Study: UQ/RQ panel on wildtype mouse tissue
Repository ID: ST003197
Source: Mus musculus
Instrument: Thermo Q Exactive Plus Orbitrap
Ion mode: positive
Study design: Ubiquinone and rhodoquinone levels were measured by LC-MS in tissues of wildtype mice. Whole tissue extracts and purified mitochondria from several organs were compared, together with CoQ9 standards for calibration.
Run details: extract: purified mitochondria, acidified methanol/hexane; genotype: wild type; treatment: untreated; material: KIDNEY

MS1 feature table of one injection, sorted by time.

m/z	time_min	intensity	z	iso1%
879.770	5.57	3.5e4	-	-
989.696	5.58	1.1e5	1	67
655.495	5.58	4.7e4	-	-
854.729	5.58	4.2e4	-	-
740.614	5.59	1.1e5	-	-
790.547	5.59	7.6e4	-	-
741.608	5.59	6.2e4	-	-
744.570	5.59	4.2e4	-	-
887.673	5.59	3.7e4	-	-
859.691	5.59	3.6e4	1	66
645.484	5.59	3.6e4	-	-
878.765	5.60	6.0e4	-	-
965.697	5.62	1.5e5	1	78
939.675	5.62	9.1e4	-	-
753.515	5.62	3.7e4	-	-
631.631	5.63	5.9e4	-	-
687.393	5.64	3.8e4	-	-
653.664	5.66	7.1e4	1	20
659.504	5.67	5.5e4	-	-
671.506	5.67	4.6e4	-	-
622.650	5.67	4.4e4	1	27
645.490	5.69	8.8e4	1	41
603.440	5.69	5.7e4	1	42
713.551	5.70	5.7e4	1	68
672.520	5.71	5.7e4	1	49
660.492	5.71	4.7e4	-	-
892.720	5.73	1.0e5	-	-
821.642	5.73	5.6e4	-	-
746.572	5.73	3.7e4	-	-
847.678	5.75	1.3e5	1	51
975.739	5.75	7.2e4	1	66
863.633	5.76	6.7e4	-	-
909.695	5.76	4.5e4	1	66
764.674	5.76	3.8e4	1	53
610.595	5.77	7.4e4	-	-
817.477	5.77	7.0e4	-	-
839.664	5.77	4.4e4	-	-
991.718	5.77	4.1e4	1	74
970.787	5.78	1.1e5	1	69
860.743	5.78	5.8e4	1	57
939.750	5.78	4.9e4	-	-
604.517	5.78	3.5e4	-	-
834.726	5.79	8.9e4	1	47
621.630	5.79	6.9e4	1	53
601.530	5.80	6.5e4	-	-
857.766	5.80	4.5e4	-	-
913.730	5.81	7.2e4	-	-
965.691	5.81	6.4e4	-	-
940.789	5.81	4.2e4	-	-
876.801	5.81	3.8e4	-	-
919.750	5.83	1.5e5	-	-
828.556	5.83	6.3e4	1	40
909.681	5.83	4.9e4	-	-
804.564	5.83	4.5e4	1	61
753.525	5.83	4.0e4	-	-
883.763	5.83	3.9e4	-	-
968.693	5.83	3.6e4	-	-
845.727	5.84	1.0e5	1	59
867.715	5.84	9.7e4	-	-
840.784	5.84	6.3e4	-	-
854.611	5.84	5.6e4	1	37
768.554	5.85	1.0e5	1	50
863.775	5.85	9.0e4	-	-
832.583	5.85	6.9e4	-	-
692.695	5.85	6.7e4	1	53
937.736	5.85	6.4e4	1	77
942.809	5.85	5.1e4	1	61
933.796	5.85	3.7e4	-	-
775.561	5.86	4.0e4	-	-
814.542	5.86	4.0e4	-	-
816.721	5.87	5.1e4	1	56
994.784	5.88	6.4e4	1	60
972.802	5.89	1.0e5	1	64
795.499	5.89	7.1e4	-	-
977.749	5.89	4.2e4	-	-
907.780	5.89	3.6e4	-	-
816.495	5.89	3.6e4	-	-
919.803	5.90	8.6e4	-	-
740.516	5.90	5.4e4	-	-
774.546	5.91	1.2e5	-	-
636.668	5.91	9.3e4	1	45
790.543	5.91	7.6e4	-	-
882.762	5.91	5.9e4	-	-
886.730	5.91	5.7e4	-	-
776.561	5.91	5.4e4	-	-
887.723	5.91	4.8e4	-	-
660.669	5.91	4.7e4	-	-
794.494	5.92	1.4e5	-	-
678.676	5.92	8.6e4	1	59
744.581	5.92	4.5e4	1	49
912.736	5.93	7.3e4	-	-
838.762	5.93	6.3e4	1	76
883.773	5.93	5.8e4	1	53
770.580	5.93	3.7e4	-	-
932.801	5.94	5.5e4	-	-
887.712	5.94	5.2e4	-	-
996.802	5.94	4.9e4	1	65
631.634	5.94	4.6e4	-	-
856.737	5.95	1.0e5	1	69
836.583	5.96	5.0e4	-	-
938.752	5.96	4.4e4	-	-
631.621	5.96	4.4e4	-	-
911.719	5.97	1.1e5	-	-
830.725	5.97	8.3e4	1	56
628.602	5.97	7.4e4	-	-
786.602	5.97	7.2e4	-	-
916.663	5.97	5.3e4	-	-
702.537	5.97	4.1e4	-	-
614.480	5.97	4.0e4	-	-
906.794	5.98	7.7e4	1	60
817.459	6.00	7.6e4	-	-
885.712	6.00	6.3e4	1	86
796.532	6.00	5.5e4	-	-
880.775	6.00	4.5e4	-	-
822.680	6.00	3.9e4	-	-
889.659	6.01	5.4e4	-	-
904.817	6.01	4.1e4	1	50
836.605	6.03	5.1e4	-	-
602.594	6.03	3.8e4	-	-
954.768	6.04	3.8e4	1	49
909.781	6.05	4.4e4	-	-
861.678	6.06	6.7e4	-	-
908.792	6.06	4.4e4	-	-
862.681	6.07	1.6e5	1	63
610.602	6.07	8.5e4	-	-
914.739	6.07	3.6e4	-	-
818.727	6.11	1.6e5	1	58
866.666	6.11	1.1e5	1	50
823.681	6.11	9.2e4	1	55
634.454	6.11	8.8e4	-	-
879.763	6.11	3.6e4	-	-
786.627	6.12	7.8e4	-	-
839.651	6.12	6.8e4	-	-
776.570	6.12	5.0e4	-	-
642.513	6.12	4.2e4	-	-
840.683	6.12	3.7e4	-	-
820.744	6.12	3.6e4	1	29
644.496	6.13	6.6e4	-	-
959.681	6.13	6.1e4	1	67
792.716	6.13	6.1e4	1	52
869.717	6.14	6.9e4	-	-
813.640	6.14	5.0e4	1	44
933.665	6.19	4.9e4	1	70
926.803	6.19	4.4e4	-	-
839.643	6.20	3.9e4	-	-
854.579	6.20	3.6e4	-	-
867.684	6.21	4.5e4	-	-
794.509	6.22	1.3e5	-	-
836.737	6.22	4.6e4	1	63
790.550	6.23	6.0e4	-	-
811.585	6.23	5.0e4	-	-
816.474	6.23	4.2e4	-	-
862.763	6.23	3.8e4	1	48
908.790	6.24	3.7e4	1	87
795.510	6.25	7.0e4	-	-
939.740	6.25	5.0e4	1	63
972.800	6.25	4.7e4	1	73
658.510	6.25	3.9e4	1	54
918.843	6.26	1.5e5	1	53
926.793	6.26	6.3e4	-	-
822.619	6.26	4.5e4	-	-
951.825	6.27	4.4e4	-	-
945.702	6.28	6.0e4	1	35
895.726	6.29	7.2e4	-	-
916.807	6.29	6.3e4	-	-
980.278	6.30	1.4e5	1	95
786.482	6.30	8.6e4	-	-
974.820	6.30	6.6e4	1	66
884.778	6.33	7.1e4	-	-
918.691	6.33	6.1e4	-	-
979.773	6.33	5.6e4	1	65
858.768	6.34	8.2e4	1	59
889.726	6.34	7.0e4	-	-
794.494	6.38	1.1e5	1	56
913.745	6.44	3.7e4	-	-
969.730	6.45	1.5e5	1	74
985.695	6.45	4.1e4	1	81
876.657	6.47	4.9e4	-	-
980.853	6.48	3.7e4	1	83
918.684	6.49	1.1e5	-	-
610.514	6.50	4.3e4	1	38
961.696	6.52	6.4e4	1	75
862.710	6.53	8.6e4	1	66
621.444	6.53	5.7e4	-	-
796.517	6.53	5.3e4	-	-
744.589	6.53	3.9e4	-	-
686.537	6.53	3.6e4	-	-
810.601	6.54	1.3e5	1	50
604.608	6.54	6.9e4	1	44
672.527	6.54	5.3e4	-	-
635.462	6.54	4.2e4	-	-
669.422	6.54	3.7e4	-	-
753.516	6.54	3.6e4	-	-
601.525	6.55	1.4e5	-	-
808.594	6.55	5.6e4	-	-
820.606	6.55	5.2e4	-	-
602.517	6.55	4.4e4	-	-
614.488	6.55	4.2e4	-	-
881.765	6.55	3.9e4	1	37
869.693	6.57	6.2e4	1	38
